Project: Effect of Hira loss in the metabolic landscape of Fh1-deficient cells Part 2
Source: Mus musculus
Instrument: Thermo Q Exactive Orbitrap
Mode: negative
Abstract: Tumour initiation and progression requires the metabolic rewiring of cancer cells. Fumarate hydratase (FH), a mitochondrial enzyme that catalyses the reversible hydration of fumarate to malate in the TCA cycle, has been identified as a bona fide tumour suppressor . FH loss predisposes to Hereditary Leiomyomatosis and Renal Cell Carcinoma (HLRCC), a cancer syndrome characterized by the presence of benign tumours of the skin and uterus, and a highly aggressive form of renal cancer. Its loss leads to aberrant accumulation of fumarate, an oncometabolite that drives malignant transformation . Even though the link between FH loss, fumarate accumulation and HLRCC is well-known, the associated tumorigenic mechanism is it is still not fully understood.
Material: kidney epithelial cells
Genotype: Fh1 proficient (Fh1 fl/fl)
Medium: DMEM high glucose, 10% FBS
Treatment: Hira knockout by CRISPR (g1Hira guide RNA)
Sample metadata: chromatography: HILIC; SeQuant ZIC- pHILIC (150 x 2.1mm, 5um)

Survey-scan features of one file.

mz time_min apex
599.322 1.41 4.5e5
411.240 1.41 4.2e5
429.080 1.41 3.9e5
135.067 1.41 3.7e5
500.279 1.41 3.5e5
211.134 1.41 2.5e5
524.279 1.41 2.2e5
209.155 1.41 2.0e5
524.300 1.41 1.5e5
247.170 1.41 1.4e5
213.150 1.41 1.4e5
467.279 1.41 1.3e5
322.166 1.41 1.3e5
313.239 1.41 1.1e5
233.191 1.41 9.3e4
481.314 1.41 9.1e4
604.327 1.41 8.5e4
582.342 1.43 7.7e5
478.294 1.43 3.5e5
569.274 1.43 2.1e5
464.315 1.43 1.8e5
329.234 1.43 1.8e5
498.290 1.43 1.8e5
502.295 1.43 1.7e5
462.299 1.43 1.5e5
409.236 1.43 1.5e5
475.170 1.43 1.3e5
494.253 1.43 1.2e5
526.295 1.43 1.1e5
207.139 1.43 1.0e5
435.252 1.43 9.4e4
305.176 1.43 7.3e4
584.358 1.45 5.6e5
249.032 1.45 2.8e5
373.143 1.45 1.3e5
571.290 1.45 1.2e5
173.118 1.45 1.1e5
359.166 1.45 9.2e4
480.310 1.47 2.8e5
452.279 1.47 2.0e5
450.263 1.47 1.9e5
542.347 1.47 1.9e5
166.041 1.47 1.6e5
375.159 1.47 1.2e5
123.902 1.47 1.2e5
436.284 1.49 3.4e5
211.098 1.49 1.6e5
185.118 1.49 1.5e5
201.023 1.49 1.4e5
167.038 1.49 1.4e5
307.167 1.49 1.4e5
227.990 1.49 1.4e5
438.300 1.49 1.4e5
251.129 1.49 1.3e5
448.308 1.49 1.2e5
167.108 1.49 1.1e5
402.177 1.49 1.1e5
193.087 1.49 1.1e5
554.311 1.52 4.9e5
163.077 1.52 2.9e5
381.204 1.52 2.9e5
369.313 1.52 2.0e5
353.161 1.52 1.8e5
386.183 1.52 1.4e5
262.145 1.52 1.3e5
477.168 1.52 1.3e5
528.294 1.52 1.2e5
197.082 1.52 1.1e5
248.990 1.52 1.0e5
355.177 1.52 7.0e4
188.075 1.54 7.4e5
171.103 1.54 6.4e5
238.109 1.54 5.8e5
153.092 1.54 1.3e5
159.103 1.54 1.2e5
303.145 1.54 1.2e5
239.093 1.54 1.1e5
201.113 1.54 1.0e5
209.082 1.54 8.8e4
226.109 1.56 3.4e5
227.093 1.56 3.4e5
183.101 1.56 3.1e5
199.098 1.56 2.8e5
254.698 1.56 2.2e5
175.098 1.56 2.2e5
227.129 1.56 1.9e5
301.121 1.56 1.8e5
229.108 1.56 1.8e5
187.097 1.56 1.7e5
223.109 1.56 1.7e5
198.077 1.56 1.4e5
269.104 1.56 1.4e5
182.010 1.56 1.4e5
213.113 1.56 1.3e5
240.144 1.56 1.3e5
224.093 1.56 1.2e5
225.077 1.56 1.1e5
257.103 1.56 1.1e5
185.046 1.56 1.1e5
196.098 1.56 1.0e5
